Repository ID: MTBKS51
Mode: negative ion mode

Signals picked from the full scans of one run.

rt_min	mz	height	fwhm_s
4.20	208.041	7.7e1	3
4.20	150.035	7.2e1	3
4.20	149.026	6.9e1	5
4.21	163.042	1.2e2	4
4.21	152.050	9.7e1	3
4.21	137.019	8.4e1	3
4.21	703.023	8.2e1	3
4.21	469.983	7.2e1	4
4.27	593.151	1.6e3	5
4.28	322.096	2.0e2	3
4.29	402.092	6.5e2	3
4.29	235.122	1.1e2	4
4.30	420.043	1.7e2	4
4.35	186.116	7.0e1	3
4.37	753.225	3.5e2	3
4.37	739.214	1.0e2	4
4.39	385.189	2.9e2	3
4.39	530.111	1.6e2	3
4.40	431.194	1.4e2	3
4.40	523.220	6.9e1	3
4.40	475.174	6.8e1	4
4.42	402.095	2.8e2	3
4.43	521.208	1.1e2	3
4.44	329.145	7.2e1	4
4.45	739.212	7.4e1	3
4.47	813.323	1.5e2	5
4.47	798.330	6.9e1	4
4.52	480.070	8.7e2	4
4.52	547.993	9.1e1	4
4.52	1009.058	7.9e1	3
4.53	477.046	4.5e3	2
4.53	446.045	1.8e3	4
4.53	478.064	1.7e3	3
4.53	447.053	1.3e3	4
4.53	479.066	1.3e3	4
4.53	448.069	8.9e2	3
4.53	509.060	2.8e2	4
4.53	575.984	2.6e2	4
4.53	955.141	1.8e2	3
4.53	977.118	9.6e1	3
4.53	1025.299	6.5e1	3
4.54	543.062	1.2e2	5
4.55	464.078	2.1e2	3
4.56	916.173	1.0e2	3
4.56	510.058	7.7e1	3
4.57	431.194	8.9e2	3
4.57	530.113	3.1e2	4
4.57	485.116	1.2e2	3
4.57	824.297	8.9e1	2
4.57	753.232	1.0e2	4
4.61	578.162	1.7e3	4
4.61	677.079	2.5e2	4
4.61	1155.326	1.2e2	2
4.62	676.078	3.1e2	4
4.62	677.086	2.7e2	3
4.62	675.129	8.1e1	3
4.63	795.243	6.8e1	3
4.64	633.280	8.4e1	4
4.66	565.195	1.8e2	3
4.66	385.120	1.0e2	3
4.68	607.168	8.0e1	3
4.69	521.205	2.5e2	4
4.69	329.143	1.8e2	3
4.69	620.121	7.1e1	3
4.71	781.294	1.7e2	3
4.74	454.024	7.8e1	3
4.79	533.168	1.7e2	4
4.79	717.277	7.6e1	9
4.79	353.110	7.3e1	3
4.80	341.124	3.1e2	4
4.81	389.133	1.2e2	5
4.84	649.188	7.6e1	3
4.85	510.074	9.3e1	3
4.89	510.192	1.3e2	3
4.90	395.011	7.7e1	3
4.90	732.063	2.7e3	4
4.90	223.044	2.3e3	2
4.90	339.076	1.1e3	4
4.90	164.046	8.9e2	5
4.90	224.069	7.9e2	4
4.90	703.113	7.1e2	4
4.90	223.420	5.8e2	3
4.90	208.039	4.5e2	5
4.90	731.062	4.4e2	5
4.90	179.072	4.2e2	4
4.90	223.291	3.3e2	2
4.90	701.128	3.2e2	3
4.90	223.518	2.9e2	3
4.90	225.066	2.1e2	3
4.90	149.027	1.7e2	4
4.90	165.056	1.4e2	5
4.90	737.080	1.4e2	5
4.90	1074.161	1.0e2	3
4.90	309.106	1.0e2	4
4.90	421.999	1.0e2	8
4.90	649.178	8.2e1	4
4.90	163.043	7.4e1	5
4.90	239.064	7.3e1	5
4.90	748.066	7.0e1	4
4.90	147.049	6.9e1	3
4.91	677.135	2.5e3	4
4.91	133.016	6.4e2	4
4.91	439.001	4.8e2	4
4.91	427.105	4.6e2	4
4.91	730.056	4.4e2	5
4.91	115.005	3.1e2	4
4.91	222.058	2.0e2	5
4.91	517.139	1.9e2	4
4.91	401.130	1.5e2	4
4.91	728.074	1.3e2	3
4.91	561.126	1.2e2	4
4.91	711.142	9.8e1	5
4.91	1070.135	9.1e1	3
4.91	445.118	9.0e1	6
4.91	338.073	8.5e1	4
4.91	209.047	8.2e1	3
4.91	1072.135	7.7e1	2
4.91	147.047	7.6e1	5
4.91	1041.178	7.2e1	4
4.91	239.067	7.1e1	5
4.92	1071.147	1.1e2	4
4.92	665.140	1.0e2	6
4.92	166.063	6.9e1	4
4.93	456.005	1.5e2	5
4.93	810.135	1.1e2	3
4.94	483.996	2.9e2	7
4.94	395.015	7.1e1	6
4.94	455.043	6.7e1	9
4.98	164.049	4.8e2	5
4.98	438.997	1.3e2	4
4.98	533.172	7.7e1	3
4.99	223.057	1.1e3	3
4.99	701.119	1.1e2	4
5.04	494.079	2.1e3	4
5.07	519.190	7.1e1	4
5.12	207.033	1.1e2	5
5.13	416.107	6.4e2	4
5.14	469.210	1.6e2	3
5.27	501.163	8.7e1	4
5.28	500.161	9.6e1	5
5.29	416.109	8.2e1	4
5.29	464.095	4.2e2	4
5.30	462.092	1.9e3	4
5.30	478.090	9.8e2	5
5.30	463.101	4.7e2	3
5.30	465.091	8.5e1	4
5.33	781.302	8.1e1	3
5.42	500.162	1.9e2	4
5.44	591.173	1.3e3	4
5.44	736.100	7.9e1	4
5.58	757.248	6.7e1	4
5.66	225.116	9.4e1	5
5.72	543.178	7.1e1	5
5.76	591.174	1.2e3	5
5.76	736.097	1.3e2	4
5.76	691.102	6.6e1	4
5.78	807.316	1.6e2	7
5.95	519.321	1.2e2	5
5.96	430.125	1.0e2	5
5.99	633.265	1.5e2	4
5.99	589.271	9.8e1	7
6.02	476.107	2.4e3	4
6.02	575.029	8.4e1	6
6.03	492.106	1.1e3	6
6.04	353.110	1.1e2	3
6.20	591.174	2.1e2	9
6.21	551.183	1.1e2	6
6.29	519.323	1.3e2	7
6.37	640.119	7.7e1	9
6.38	640.111	8.7e1	8
6.49	623.206	1.0e2	5
6.71	444.142	1.2e2	10
8.97	530.092	2.8e2	12
9.10	236.110	7.6e1	5
9.34	530.091	1.3e2	5
9.55	115.923	7.2e1	88
13.45	485.288	9.3e1	37
14.71	681.299	8.8e1	6
14.74	144.926	7.3e1	25
15.09	144.926	8.1e1	19
15.23	395.263	2.4e2	6
15.23	216.858	7.3e1	41
15.23	396.263	7.1e1	5
15.26	117.929	1.1e2	108
15.26	116.927	4.5e2	244
15.33	144.926	7.4e1	37
15.47	216.856	7.5e1	8
15.50	479.375	1.5e2	13
15.60	628.446	7.1e1	7
15.65	627.446	1.5e2	13
15.67	381.284	1.3e2	5
15.68	451.334	7.0e1	15
15.80	1105.871	9.4e1	8
15.82	1119.851	7.1e1	14
15.82	355.164	7.1e1	6
15.86	409.274	1.1e2	6
15.89	465.340	6.8e1	7
15.92	451.338	7.1e1	4
15.93	1119.853	8.4e1	4
15.94	199.855	1.4e2	72
15.97	467.327	9.4e1	6
15.98	453.339	1.2e2	4
15.98	451.333	7.4e1	4
15.99	467.319	1.1e2	3
16.03	395.286	8.8e1	3
16.06	409.279	1.3e2	5
16.08	1119.841	8.6e1	16
16.12	451.337	9.4e1	8
16.21	655.511	1.9e2	14
16.22	481.336	1.8e2	4
16.23	199.854	1.2e2	23
16.26	656.515	8.9e1	11
16.29	200.861	1.9e2	73
16.35	627.448	8.6e1	6
16.38	683.508	1.5e3	13
16.42	887.688	7.2e1	5
16.46	423.331	2.1e2	3
16.46	1121.857	1.0e2	6
16.46	495.318	2.0e2	5
16.52	101.935	6.7e1	145
16.54	572.430	2.8e3	16
16.55	613.464	1.3e2	12
16.59	451.319	2.3e3	4
16.59	1091.841	9.2e1	19
16.60	452.328	9.8e2	4
16.62	711.504	1.2e2	14
16.63	467.356	2.2e2	4
16.66	1092.846	8.2e1	5
16.68	845.616	7.4e1	21
16.69	1107.880	2.8e2	4
16.73	888.699	1.9e2	9
16.73	889.690	9.9e1	7
16.73	669.503	7.4e1	8
16.76	1133.854	1.8e2	15
16.76	423.329	7.4e1	8
16.80	1121.860	2.3e2	14
16.82	903.688	1.8e2	28
16.84	916.681	6.6e1	6
16.86	887.695	4.1e2	25
16.86	671.508	1.0e2	4
16.86	1064.805	6.7e1	7
16.87	901.680	7.1e2	25
16.87	1135.853	1.3e2	8
16.87	669.511	1.1e2	19
16.87	698.523	9.9e1	7
16.87	1035.775	8.9e1	10
16.87	467.345	7.9e1	5
16.87	466.344	7.0e1	5
16.87	980.791	6.8e1	5
16.88	998.794	8.2e1	4
16.91	1135.863	1.4e2	18
16.91	1149.871	1.2e2	13
16.91	585.401	7.2e1	5
16.92	481.352	8.6e1	3
16.93	437.345	1.1e3	5
16.93	697.512	2.1e2	11
16.94	929.678	6.6e1	6
16.95	1161.863	6.6e1	9
16.95	112.988	1.3e2	107
16.96	1195.887	6.9e1	15
16.99	577.453	6.9e1	7
17.00	791.503	2.7e2	3
17.00	792.502	1.4e2	3
17.02	571.387	1.1e2	5
17.03	725.521	6.9e1	6
17.04	1148.876	2.5e2	59
17.04	965.798	1.7e2	46
17.04	684.517	1.5e2	18
17.04	916.684	1.1e2	14
17.04	873.675	1.0e2	17
17.04	929.683	1.0e2	6
17.04	805.622	9.2e1	26
17.04	980.792	8.5e1	21
17.04	1161.874	7.8e1	9
17.04	909.739	7.7e1	9
17.04	1078.812	6.6e1	7
17.05	1033.773	3.4e2	58
17.05	915.687	1.6e2	19
17.05	999.810	1.6e2	20
17.05	997.803	1.6e2	40
17.05	815.606	1.3e2	8
17.05	1063.796	1.1e2	25
17.05	1195.866	1.0e2	14
17.05	495.344	9.7e1	4
17.05	1013.799	7.4e1	27
17.05	670.521	7.4e1	4
17.06	585.364	2.2e2	2
17.06	815.596	1.3e2	7
17.06	929.698	9.8e1	7
17.06	1093.853	9.7e1	15
17.06	1136.853	8.8e1	13
17.06	1123.863	8.5e1	9
17.06	1117.849	7.9e1	17
17.06	981.781	7.7e1	11
17.06	1049.798	7.6e1	16
17.06	1089.833	7.4e1	11
17.06	465.326	3.7e3	3
17.06	466.339	1.8e3	4
17.06	115.918	5.0e2	178
17.06	1064.785	7.9e1	12
17.06	586.375	7.8e1	4
17.06	685.507	7.4e1	29
17.07	998.808	1.1e2	14
17.07	1000.813	1.0e2	25
17.07	1143.831	6.9e1	8
17.07	1131.834	6.7e1	15
17.09	979.779	1.2e2	15
17.10	479.318	1.3e3	3
17.11	100.934	3.1e2	166
17.11	805.627	9.0e1	12
17.11	1123.855	8.6e1	2
17.12	677.419	8.4e1	4
17.12	930.693	6.7e1	9
17.14	697.516	3.5e2	9
17.14	859.600	1.0e2	9
17.14	200.860	1.0e2	12
17.14	860.592	6.7e1	3
17.16	452.334	1.7e2	5
17.16	1109.880	8.5e1	6
17.16	1036.777	6.6e1	11
17.17	571.383	1.3e2	6
17.17	1123.869	8.8e1	5
17.17	573.438	1.2e2	10
17.17	1089.830	7.1e1	4
17.17	930.711	6.9e1	4
17.19	481.337	2.4e2	5
17.20	451.354	1.5e3	3
17.20	1000.811	8.1e1	6
17.20	117.927	8.0e1	34
17.20	1103.830	7.5e1	5
17.22	929.705	8.7e1	21
17.22	557.401	7.2e1	4
17.22	1104.870	6.7e1	6
17.23	888.687	8.9e1	8
17.26	1162.866	6.7e1	26
17.27	480.348	1.5e2	4
17.28	1132.850	6.7e1	2
17.29	1109.865	9.1e1	9
17.29	1065.779	7.4e1	10
17.30	699.500	7.0e1	3
17.31	669.525	1.6e3	7
17.31	769.456	7.2e1	4
17.32	1123.847	9.6e1	9
17.32	1197.898	8.7e1	8
17.33	1000.823	9.8e1	14
17.33	1136.863	9.8e1	22
17.33	1011.794	7.2e1	8
17.33	1103.849	7.0e1	6
17.33	980.784	6.9e1	12
17.34	1064.783	1.2e2	5
17.34	527.451	1.7e2	7
17.36	1063.788	1.4e2	16
17.38	700.503	6.6e1	8
17.39	200.861	7.8e1	9
17.39	113.929	7.5e1	48
17.39	1036.785	6.9e1	10
17.39	1049.786	7.3e1	4
17.41	1119.849	1.3e3	51
17.41	1063.798	1.4e2	15
17.41	1013.801	7.9e1	9
17.41	1117.840	7.4e1	9
17.42	684.508	1.2e2	10
17.43	805.622	1.0e2	20
17.43	1000.837	8.1e1	3
17.43	1137.860	7.7e1	6
17.45	641.483	9.1e1	6
17.45	697.518	4.4e2	8
17.45	1011.782	6.7e1	14
17.46	1123.832	8.4e1	4
17.46	1150.887	7.0e1	3
17.48	915.688	1.3e2	19
17.49	845.616	7.8e1	8
17.49	467.335	7.5e1	4
17.50	134.898	9.8e1	35
17.50	1195.877	1.3e2	31
17.52	437.353	7.8e1	2
17.54	1135.859	1.9e2	30
17.54	1127.845	6.6e1	5
17.55	466.352	1.7e2	14
17.55	916.689	1.1e2	6
17.56	1196.882	1.2e2	32
17.56	1137.847	7.7e1	6
17.57	1063.790	1.5e2	19
17.57	684.509	1.1e2	5
17.58	1109.860	1.0e2	9
17.58	123.906	7.6e1	7
17.58	1089.827	7.1e1	22
17.60	214.838	8.2e1	5
17.61	114.938	2.5e2	7
17.61	205.872	1.5e2	5
17.61	203.875	1.3e2	5
17.61	997.801	1.4e2	25
17.61	1103.845	9.0e1	21
17.61	212.841	6.8e1	8
17.62	769.419	8.1e1	5
17.63	669.497	1.3e3	6
17.64	1141.845	6.6e1	5
17.65	685.522	3.2e2	7
17.66	1127.843	7.4e1	4
17.66	713.516	7.2e1	8
